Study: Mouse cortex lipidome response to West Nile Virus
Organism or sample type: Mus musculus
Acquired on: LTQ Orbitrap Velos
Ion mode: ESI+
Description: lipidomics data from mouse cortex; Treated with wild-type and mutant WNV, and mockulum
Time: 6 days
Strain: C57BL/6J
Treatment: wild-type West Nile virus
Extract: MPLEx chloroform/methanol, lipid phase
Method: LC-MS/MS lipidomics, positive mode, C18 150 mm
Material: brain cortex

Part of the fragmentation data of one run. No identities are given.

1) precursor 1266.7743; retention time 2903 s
314.153 435, 329.736 166, 335.343 215, 371.008 139, 476.132 146, 480.663 573
607.816 252, 618.450 137, 626.624 183, 633.377 249, 698.278 159, 723.208 219
832.568 153, 845.803 329, 902.877 752, 909.680 809, 985.205 166, 989.773 275
1016.389 265, 1057.727 145, 1082.701 379, 1119.101 206, 1156.788 196, 1160.647 136
1207.447 1000, 1208.671 354, 1211.109 817, 1212.408 311

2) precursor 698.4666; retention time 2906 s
203.187 145, 251.155 228, 271.291 262, 305.123 155, 367.371 136, 427.236 578
436.964 246, 465.376 100, 469.384 462, 471.291 154, 482.001 226, 487.311 290
497.710 226, 525.548 141, 567.560 429, 572.304 94, 575.644 317, 600.706 350
601.398 387, 613.297 177, 626.723 616, 662.796 172, 671.938 76, 680.709 1000
681.421 380, 684.074 167

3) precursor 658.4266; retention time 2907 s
444.179 123, 445.182 135, 499.239 86, 500.242 605, 501.245 1000, 556.305 71
557.307 198

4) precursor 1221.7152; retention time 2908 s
245.088 75, 312.942 48, 344.228 30, 359.950 31, 362.854 44, 387.137 128
459.060 59, 472.140 34, 499.380 517, 524.640 61, 554.573 193, 555.437 273
611.458 1000, 748.156 34, 845.461 40, 939.502 77, 1034.571 80, 1058.106 69
1080.070 50, 1097.285 75, 1133.985 39, 1176.977 35, 1203.428 216, 1204.985 232
1219.322 61

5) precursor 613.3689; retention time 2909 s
444.180 79, 445.183 103, 499.240 46, 500.243 464, 501.245 1000, 556.305 54
557.308 247

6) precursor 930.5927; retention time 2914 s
279.945 334, 309.031 313, 329.004 254, 348.263 167, 360.142 199, 402.359 243
484.225 341, 541.248 366, 545.380 281, 570.653 214, 620.370 241, 651.700 601
652.450 254, 653.429 316, 654.690 273, 691.384 177, 735.493 436, 763.744 174
775.555 202, 789.587 222, 846.701 160, 867.939 299, 869.726 326, 870.685 1000
894.340 228, 895.827 186, 898.593 335, 912.757 404

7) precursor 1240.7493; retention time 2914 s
323.313 41, 401.168 79, 459.219 51, 490.658 43, 510.278 87, 590.550 51
592.595 42, 654.736 128, 670.689 57, 813.549 97, 854.548 57, 886.583 143
887.871 35, 918.066 37, 956.778 51, 985.752 219, 1016.020 45, 1047.571 70
1066.411 50, 1070.756 159, 1071.856 142, 1105.099 38, 1106.721 189, 1114.391 123
1182.886 76, 1208.971 83, 1223.032 1000, 1223.916 174

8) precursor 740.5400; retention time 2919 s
184.048 125, 259.972 52, 378.183 61, 385.424 53, 436.347 42, 511.205 42
552.539 266, 560.569 41, 561.669 442, 563.525 112, 573.506 89, 579.562 247
598.625 144, 599.511 44, 600.541 977, 601.450 172, 611.383 115, 641.634 48
643.481 103, 674.556 45, 676.905 42, 678.374 985, 679.493 139, 695.625 47
696.418 188, 706.448 239, 723.455 435, 724.381 1000

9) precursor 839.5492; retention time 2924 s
652.416 263, 653.595 188, 654.566 1000, 698.571 51, 739.694 32, 741.560 223
821.760 75

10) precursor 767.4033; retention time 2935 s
168.053 53, 205.880 51, 241.003 98, 287.884 89, 427.193 163, 471.531 92
480.228 199, 520.948 77, 538.541 68, 623.323 247, 626.679 1000, 628.135 70
631.234 66, 638.238 115, 641.049 99, 643.713 325, 669.641 205, 685.733 177
698.458 79, 729.419 149, 749.746 94, 758.738 73

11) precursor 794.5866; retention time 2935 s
95.085 58, 109.101 42, 184.073 303, 239.237 46, 265.252 79, 313.273 78
339.289 100, 577.518 1000

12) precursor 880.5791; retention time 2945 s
184.019 1000, 258.084 51, 302.122 40, 459.103 68, 556.380 73, 596.376 34
641.605 86, 642.521 87, 658.659 33, 679.444 65, 689.740 35, 695.611 39
754.007 88, 782.461 144, 785.464 47, 793.565 665, 820.271 41, 821.576 193
828.904 38, 839.506 37, 845.377 67, 848.707 175, 852.599 56

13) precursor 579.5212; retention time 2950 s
136.062 51, 177.192 52, 202.176 68, 221.259 127, 237.126 48, 238.232 61
239.207 214, 240.301 244, 248.260 112, 265.245 424, 266.267 422, 267.268 116
276.266 99, 296.294 64, 297.176 81, 321.256 159, 322.235 255, 323.094 129
449.068 92, 468.070 55, 471.261 79, 489.427 74, 496.362 58, 504.766 126
522.622 49, 560.630 80, 562.301 84, 579.519 1000

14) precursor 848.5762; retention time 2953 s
183.970 1000, 524.368 170, 577.621 202, 582.394 36, 653.505 84, 663.577 118
665.522 38, 750.581 44, 790.455 59

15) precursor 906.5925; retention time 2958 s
184.008 1000, 196.791 44, 222.088 77, 279.025 126, 280.105 96, 337.162 62
346.204 56, 355.010 75, 377.952 48, 398.244 64, 466.111 70, 550.230 42
623.427 99, 625.536 81, 635.481 63, 639.241 43, 647.483 126, 653.540 104
797.377 54, 808.363 106, 826.805 42, 846.623 117, 847.739 135, 859.917 79
888.558 281, 890.359 121

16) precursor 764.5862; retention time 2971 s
95.086 41, 109.101 31, 184.073 1000, 266.283 128, 370.275 74, 577.512 39
578.518 48, 579.524 218, 623.498 175, 666.458 71

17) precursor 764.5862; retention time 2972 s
184.083 723, 185.106 102, 271.276 64, 314.069 109, 371.386 53, 372.404 56
385.297 55, 425.954 152, 481.128 43, 482.202 78, 495.921 32, 499.262 155
506.218 50, 579.627 756, 602.936 51, 616.280 75, 623.691 591, 661.578 88
666.675 132, 667.503 262, 737.983 50, 740.139 89, 745.533 111, 746.678 1000

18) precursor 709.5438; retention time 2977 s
184.073 1000, 185.077 344, 186.077 270, 187.081 36

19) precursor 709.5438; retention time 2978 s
183.981 1000, 184.963 432, 186.002 333, 186.986 40

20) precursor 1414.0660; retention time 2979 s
706.583 899, 707.544 1000, 708.527 237, 720.518 110, 721.536 154, 722.557 39
889.633 48, 890.644 72, 1353.957 36

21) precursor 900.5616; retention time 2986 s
205.009 54, 333.272 81, 341.275 85, 365.389 82, 402.360 109, 433.286 52
467.985 50, 526.323 72, 547.303 57, 593.238 51, 604.607 81, 640.587 117
658.621 69, 667.379 66, 715.501 1000, 740.897 75, 759.481 82, 760.359 51
802.670 159, 812.491 63, 813.537 132, 839.305 204, 844.582 56, 845.638 68
848.392 67, 864.562 121, 882.473 419, 898.142 50

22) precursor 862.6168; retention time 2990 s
520.494 175, 538.419 51, 677.547 733, 700.629 48, 764.475 31, 774.534 38
844.649 1000

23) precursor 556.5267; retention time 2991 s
195.087 219, 304.758 63, 341.282 62, 342.293 103, 371.958 57, 415.728 46
422.070 35, 441.410 61, 444.855 246, 466.732 45, 499.569 265, 500.334 1000
505.089 178, 518.718 47, 538.645 139

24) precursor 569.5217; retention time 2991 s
138.103 142, 305.850 39, 359.360 85, 372.416 68, 396.822 64, 456.449 83
474.206 41, 483.056 67, 484.118 114, 514.497 179, 551.670 1000, 552.398 292

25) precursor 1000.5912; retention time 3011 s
240.928 173, 259.309 187, 263.076 255, 361.308 127, 366.428 81, 380.761 189
403.857 310, 409.920 352, 419.761 154, 480.292 195, 488.368 326, 519.189 142
537.365 117, 552.275 187, 568.917 162, 578.661 397, 616.503 441, 680.039 90
688.949 121, 726.855 358, 731.057 102, 732.160 110, 830.958 172, 845.445 123
953.458 281, 968.794 1000, 981.645 283, 1000.580 586

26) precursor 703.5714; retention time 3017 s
169.153 55, 184.025 1000, 203.171 53, 250.715 44, 265.058 131, 422.451 62
518.357 53, 520.664 36, 535.840 33, 560.189 40, 562.609 57, 647.550 37
657.462 132, 685.617 209, 686.746 49

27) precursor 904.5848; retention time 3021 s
282.141 63, 365.213 119, 478.431 351, 550.308 75, 576.424 37, 592.520 81
648.355 290, 651.598 76, 721.695 70, 732.949 107, 766.446 63, 844.655 1000
845.570 522, 868.659 218, 886.275 99

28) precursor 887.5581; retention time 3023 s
233.109 156, 310.385 115, 392.054 112, 419.120 145, 423.178 154, 627.591 1000
648.884 293, 683.536 178, 738.097 218, 790.566 327, 869.308 375

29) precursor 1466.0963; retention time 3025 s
732.610 743, 733.578 1000, 734.549 448, 746.609 116, 747.591 149, 748.532 64
915.590 33, 916.631 62, 917.723 34, 1407.025 34

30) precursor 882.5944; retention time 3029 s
174.793 62, 184.104 1000, 290.797 41, 331.116 50, 396.043 108, 443.447 81
454.034 55, 471.403 37, 504.124 61, 516.180 52, 568.401 194, 612.333 46
614.429 216, 626.187 64, 641.924 58, 650.326 60, 654.458 79, 678.786 59
695.116 35, 697.573 53, 745.374 46, 813.283 45, 857.093 44

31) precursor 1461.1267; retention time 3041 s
729.616 648, 730.659 64, 731.836 55, 732.629 769, 743.696 36, 746.595 88
913.815 39, 915.595 1000, 916.332 31

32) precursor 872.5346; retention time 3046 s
120.966 195, 124.037 76, 222.013 1000, 651.533 90, 673.515 216

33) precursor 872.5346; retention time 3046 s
221.920 955, 651.628 190, 673.516 862, 731.515 33, 771.495 1000, 854.648 31

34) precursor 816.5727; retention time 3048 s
156.029 111, 212.202 269, 236.789 146, 259.774 76, 268.221 140, 273.878 86
280.350 155, 289.297 234, 291.017 84, 317.792 70, 357.094 211, 363.896 101
454.997 290, 511.348 365, 542.350 66, 559.339 282, 565.640 207, 585.216 220
592.302 122, 656.242 114, 674.552 474, 676.575 272, 679.779 538, 693.633 186
707.777 140, 737.753 154, 809.015 521, 816.579 1000

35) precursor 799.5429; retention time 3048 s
95.085 38, 120.966 322, 184.073 758, 185.076 59, 195.002 1000, 196.006 140
197.006 106, 222.013 760, 223.016 80, 339.288 180, 341.303 273, 367.320 32
459.246 138, 461.263 137, 578.516 80, 600.503 51, 605.540 146, 627.519 38
799.536 66

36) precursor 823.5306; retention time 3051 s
176.992 44, 195.002 1000, 196.006 145, 197.006 112, 341.304 36, 342.307 41
629.540 71, 651.521 198

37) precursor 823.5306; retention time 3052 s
194.915 102, 389.253 41, 511.548 46, 629.536 163, 649.591 111, 650.677 159
651.574 1000, 785.639 41, 805.554 73, 815.463 32

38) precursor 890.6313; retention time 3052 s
238.020 46, 240.031 31, 242.057 41, 284.151 56, 408.334 48, 506.442 45
562.363 41, 607.568 66, 623.569 99, 627.761 42, 671.734 75, 691.478 71
705.647 158, 707.502 1000, 735.608 56, 753.510 48, 754.510 31, 789.675 41
803.395 47, 831.318 500, 832.478 55, 868.229 52, 872.567 151

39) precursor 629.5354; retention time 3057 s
138.981 89, 149.013 73, 159.188 81, 171.024 60, 185.107 124, 217.056 122
224.077 81, 228.191 215, 229.253 78, 260.238 72, 265.285 107, 269.198 184
270.338 167, 271.270 271, 289.233 93, 291.301 102, 335.189 65, 339.295 65
340.677 352, 341.371 854, 343.371 751, 345.229 150, 397.465 115, 517.221 54
529.213 116, 573.533 365, 612.464 60, 629.527 1000

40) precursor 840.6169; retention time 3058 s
184.030 39, 546.596 30, 556.409 86, 653.552 272, 654.605 221, 655.569 1000
656.531 88, 657.417 210, 658.422 39, 669.016 37, 699.526 196, 703.536 41
742.491 43, 781.409 335, 782.513 99, 822.535 40

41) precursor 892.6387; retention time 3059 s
383.872 37, 385.247 147, 521.180 58, 564.241 136, 608.488 70, 623.676 53
627.705 43, 642.879 39, 651.638 65, 675.405 49, 707.524 312, 708.450 146
709.462 316, 710.788 35, 718.517 40, 725.323 51, 733.547 30, 781.466 47
794.665 122, 805.517 156, 832.455 49, 833.601 268, 834.586 1000, 849.527 34
874.732 63

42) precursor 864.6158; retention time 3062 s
223.206 150, 224.106 251, 307.153 582, 460.239 218, 479.736 328, 487.174 258
504.413 653, 536.800 269, 625.676 829, 636.662 174, 646.531 166, 649.762 279
679.692 1000, 705.955 386, 729.468 226, 743.702 275, 745.622 201, 753.336 220
794.034 138, 831.375 218, 859.375 541

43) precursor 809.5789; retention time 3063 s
182.980 45, 184.049 1000, 185.101 402, 195.000 43, 202.956 61, 249.134 33
266.032 57, 297.187 61, 303.944 52, 323.362 155, 369.938 38, 404.305 80
405.275 42, 411.962 51, 422.208 40, 432.759 41, 475.656 51, 477.293 68
525.301 96, 543.559 55, 550.101 33, 613.904 40, 633.903 38, 657.259 36
750.734 121, 761.930 102, 791.519 278, 798.294 134

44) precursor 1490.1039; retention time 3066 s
732.555 858, 733.603 93, 746.582 143, 758.579 1000, 759.672 138, 772.663 164
915.640 46, 941.749 56, 1431.126 59

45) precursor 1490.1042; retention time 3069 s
706.588 33, 732.594 951, 746.589 157, 758.635 1000, 772.567 138, 915.687 75
941.812 41, 1431.103 58

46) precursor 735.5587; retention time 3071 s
125.000 32, 184.073 1000, 185.077 326, 186.077 235

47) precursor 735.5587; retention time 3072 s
184.055 1000, 184.973 323, 186.074 266

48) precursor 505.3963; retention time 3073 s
123.105 418, 200.131 233, 267.934 126, 283.000 1000, 319.307 349, 320.869 141
347.839 385, 364.422 955, 385.652 884, 406.401 178, 422.158 472, 445.678 379
459.246 438, 489.328 930

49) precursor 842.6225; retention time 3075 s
174.119 145, 251.723 272, 365.124 161, 389.061 145, 412.112 111, 433.328 161
457.947 176, 462.909 116, 478.314 411, 495.917 367, 502.341 229, 539.143 49
578.839 126, 591.841 98, 630.854 160, 656.947 78, 692.849 280, 705.994 138
738.750 208, 744.774 1000, 779.495 179, 783.450 177, 784.423 112, 797.163 108
825.974 247

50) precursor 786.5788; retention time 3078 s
125.000 84, 127.004 30, 184.073 1000, 185.077 390, 186.077 415, 187.081 96

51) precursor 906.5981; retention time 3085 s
201.922 35, 225.166 51, 308.043 1000, 318.856 45, 343.289 37, 350.745 79
400.163 32, 400.870 37, 441.990 107, 444.923 63, 546.442 49, 599.541 69
631.640 126, 665.743 31, 705.030 176, 706.921 110, 735.597 48, 821.671 76
832.274 50, 857.396 53, 870.687 167, 902.922 39
